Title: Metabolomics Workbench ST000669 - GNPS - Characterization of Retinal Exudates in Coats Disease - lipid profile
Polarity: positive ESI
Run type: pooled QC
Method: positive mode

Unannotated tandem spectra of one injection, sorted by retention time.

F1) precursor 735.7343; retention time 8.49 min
mz: [88.1117, 184.0733, 185.0778, 264.2608, 630.5948, 630.6197, 648.6252, 735.7407]
intensity: [24, 36, 21, 8, 8, 8, 4, 100]

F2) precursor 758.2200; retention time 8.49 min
mz: [147.0651, 207.0325, 221.0842, 266.9988, 281.0511, 295.1041, 299.0620, 326.9648, 341.0177, 355.0700, 415.0371, 429.0881, 503.1064, 758.2162]
intensity: [4, 3, 8, 2, 33, 2, 5, 3, 16, 13, 13, 21, 30, 100]

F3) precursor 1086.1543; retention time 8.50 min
mz: [221.0819, 400.9807, 534.9697, 668.9515, 742.9536, 742.9803, 788.8775, 802.9498, 876.9658, 891.0084, 965.0240, 1053.1007, 1069.1268, 1086.1545]
intensity: [3, 2, 3, 2, 3, 3, 3, 4, 11, 6, 36, 56, 39, 100]

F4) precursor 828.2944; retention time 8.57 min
mz: [86.0963, 88.1139, 125.0033, 184.0745, 185.0777, 645.4940, 798.6473, 828.2975]
intensity: [2, 27, 1, 35, 4, 1, 3, 100]

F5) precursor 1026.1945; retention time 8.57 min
mz: [221.0844, 281.0509, 534.9700, 594.9369, 608.9887, 683.0109, 728.9249, 742.9749, 816.9929, 831.0461, 905.0629, 993.1332, 1009.1660, 1026.1895]
intensity: [4, 1, 2, 2, 3, 3, 5, 6, 13, 5, 32, 34, 10, 100]

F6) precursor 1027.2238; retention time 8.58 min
mz: [221.0854, 595.9407, 609.9922, 684.0023, 729.9216, 742.9750, 743.9725, 816.9874, 817.9951, 832.0427, 905.0566, 906.0623, 994.1332, 1010.1658]
intensity: [8, 4, 6, 5, 11, 5, 12, 9, 28, 12, 9, 83, 100, 28]

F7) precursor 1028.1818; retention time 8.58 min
mz: [221.0853, 610.9878, 685.0084, 730.9191, 743.9717, 744.9716, 817.9935, 818.9943, 833.0468, 906.0632, 907.0605, 995.1287, 1011.1613, 1028.1902]
intensity: [2, 2, 2, 3, 2, 4, 2, 8, 4, 3, 25, 36, 10, 100]

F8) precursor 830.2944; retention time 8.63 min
mz: [88.1129, 184.0739, 640.5800, 654.6263, 655.6111, 764.5825, 778.6094, 821.6466, 822.6924, 822.7290, 823.6276, 823.6589, 824.6629, 830.3020]
intensity: [29, 29, 22, 20, 25, 24, 15, 27, 16, 12, 28, 91, 47, 100]

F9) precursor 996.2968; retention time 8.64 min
mz: [223.0661, 266.9998, 281.0498, 297.0799, 341.0213, 355.0682, 371.1024, 415.0320, 429.0891, 445.1227, 503.1073, 519.1398, 936.6409, 996.3116]
intensity: [1, 2, 5, 2, 5, 16, 17, 1, 10, 14, 3, 3, 1, 100]

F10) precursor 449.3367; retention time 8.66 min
mz: [59.0622, 449.3365]
intensity: [100, 97]

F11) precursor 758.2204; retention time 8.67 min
mz: [147.0653, 207.0322, 221.0837, 281.0511, 295.1036, 299.0616, 326.9666, 341.0178, 355.0707, 359.0280, 415.0367, 429.0891, 503.1067, 758.2182]
intensity: [2, 1, 4, 19, 1, 2, 2, 9, 7, 1, 6, 11, 16, 100]

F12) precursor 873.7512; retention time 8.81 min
mz: [184.0738, 786.6030, 814.5828, 815.6992, 838.6709, 873.7462]
intensity: [22, 14, 5, 100, 2, 24]

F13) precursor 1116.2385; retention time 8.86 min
mz: [221.0850, 668.9595, 742.9702, 816.9913, 831.0372, 905.0588, 979.0719, 993.1356, 1009.1652, 1081.1951, 1083.1934, 1099.1663, 1099.2211, 1116.2357]
intensity: [4, 4, 4, 7, 5, 18, 4, 27, 26, 8, 3, 3, 11, 100]

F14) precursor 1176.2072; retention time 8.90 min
mz: [221.0825, 668.9473, 742.9726, 788.8934, 802.9373, 831.0509, 876.9568, 891.0095, 965.0244, 1053.0961, 1069.1295, 1141.1661, 1159.1874, 1176.2008]
intensity: [3, 5, 7, 3, 7, 3, 11, 7, 49, 79, 90, 15, 16, 100]

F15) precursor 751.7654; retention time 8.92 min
mz: [88.1136, 102.1284, 264.2731, 383.2215, 632.6118, 632.6442, 646.6462, 650.6523, 652.6409, 664.6720, 710.3608, 710.3733, 716.5818, 751.7579]
intensity: [7, 38, 3, 1, 3, 5, 2, 1, 2, 3, 1, 1, 2, 100]

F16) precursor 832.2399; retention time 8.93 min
mz: [221.0841, 266.9988, 281.0511, 295.1028, 299.0615, 341.0176, 355.0695, 400.9840, 415.0359, 429.0877, 503.1060, 577.1234, 815.2111, 832.2339]
intensity: [9, 3, 16, 2, 2, 6, 46, 2, 6, 9, 9, 5, 2, 100]

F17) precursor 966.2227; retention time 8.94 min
mz: [221.0840, 415.0350, 534.9694, 549.0170, 594.9334, 668.9525, 682.9971, 757.0240, 771.0608, 845.0974, 878.6937, 933.1647, 949.1909, 966.2172]
intensity: [6, 3, 4, 3, 4, 7, 7, 10, 4, 19, 15, 31, 17, 100]

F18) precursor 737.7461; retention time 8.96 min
mz: [59.0626, 88.1127, 264.2655, 282.2796, 450.2831, 614.6253, 632.5989, 632.6394, 632.6747, 650.6464, 702.5695, 720.4989, 720.5945, 737.7471]
intensity: [3, 28, 3, 1, 1, 3, 2, 13, 2, 9, 1, 2, 3, 100]

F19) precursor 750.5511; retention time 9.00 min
mz: [88.1130, 369.3451, 427.3325, 633.6302, 651.6442, 709.3746, 733.6034, 750.5568]
intensity: [9, 2, 4, 2, 4, 64, 2, 100]

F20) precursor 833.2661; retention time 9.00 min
mz: [221.0843, 222.0851, 281.0516, 282.0518, 341.0174, 355.0699, 356.0708, 415.0360, 416.0376, 429.0871, 430.0885, 503.1079, 504.1078, 578.1268]
intensity: [23, 10, 37, 20, 12, 100, 85, 11, 10, 13, 18, 12, 19, 11]

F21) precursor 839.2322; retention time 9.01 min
mz: [184.0670, 222.0861, 285.0526, 357.0664, 358.0657, 359.0562, 359.0700, 431.0869, 434.0928, 654.6307, 655.6298, 779.6075, 780.5861, 780.6218]
intensity: [30, 21, 28, 42, 46, 30, 20, 28, 29, 21, 91, 100, 37, 50]

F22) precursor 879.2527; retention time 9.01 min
mz: [59.0625, 124.9993, 184.0729, 185.0780, 837.6868]
intensity: [3, 3, 100, 6, 2]

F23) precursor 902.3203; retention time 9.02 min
mz: [88.1136, 184.0730, 575.5039, 718.6129, 815.7052, 842.5983, 843.6069, 902.3177]
intensity: [41, 37, 5, 3, 19, 8, 13, 100]

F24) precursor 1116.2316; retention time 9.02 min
mz: [221.0849, 594.9333, 608.9908, 683.0011, 728.9192, 742.9747, 816.9921, 831.0462, 905.0630, 993.1363, 1009.1606, 1081.1978, 1099.2128, 1116.2349]
intensity: [5, 3, 3, 3, 5, 7, 15, 10, 41, 70, 89, 4, 17, 100]

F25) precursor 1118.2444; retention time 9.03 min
mz: [221.0847, 744.9736, 818.9875, 905.0601, 906.0600, 907.0630, 994.1328, 995.1323, 1009.1653, 1010.1603, 1011.1610, 1083.2087, 1101.2102, 1118.2361]
intensity: [4, 4, 10, 4, 7, 31, 4, 54, 3, 7, 60, 3, 15, 100]

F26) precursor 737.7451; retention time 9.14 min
mz: [59.0619, 88.1134, 264.2690, 431.2846, 432.2933, 632.6354, 650.6423, 684.5496, 702.5366, 702.5711, 702.5974, 720.5406, 720.5811, 737.7454]
intensity: [3, 27, 3, 4, 2, 14, 4, 3, 3, 6, 2, 3, 6, 100]

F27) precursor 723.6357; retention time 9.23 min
mz: [59.0620, 59.0841, 88.1137, 369.3616, 370.3584, 663.4459, 663.6404, 663.6841, 664.6443, 706.4882, 723.6390]
intensity: [13, 1, 2, 2, 1, 2, 2, 2, 2, 2, 100]

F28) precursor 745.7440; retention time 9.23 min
mz: [88.0771, 88.1126, 184.0737, 641.6246, 743.3786, 745.7365]
intensity: [2, 73, 2, 2, 2, 100]

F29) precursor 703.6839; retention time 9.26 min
mz: [86.0942, 184.0742, 615.4601, 685.5483, 703.6923]
intensity: [3, 49, 1, 4, 100]

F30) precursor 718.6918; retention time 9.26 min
mz: [59.0623, 60.0658, 60.0823, 184.0718, 360.3572, 551.5320, 603.5333, 640.5994, 640.6232, 683.5827, 683.6227, 683.6436, 701.7256, 718.6971]
intensity: [24, 4, 2, 10, 2, 2, 1, 1, 11, 1, 5, 3, 1, 100]
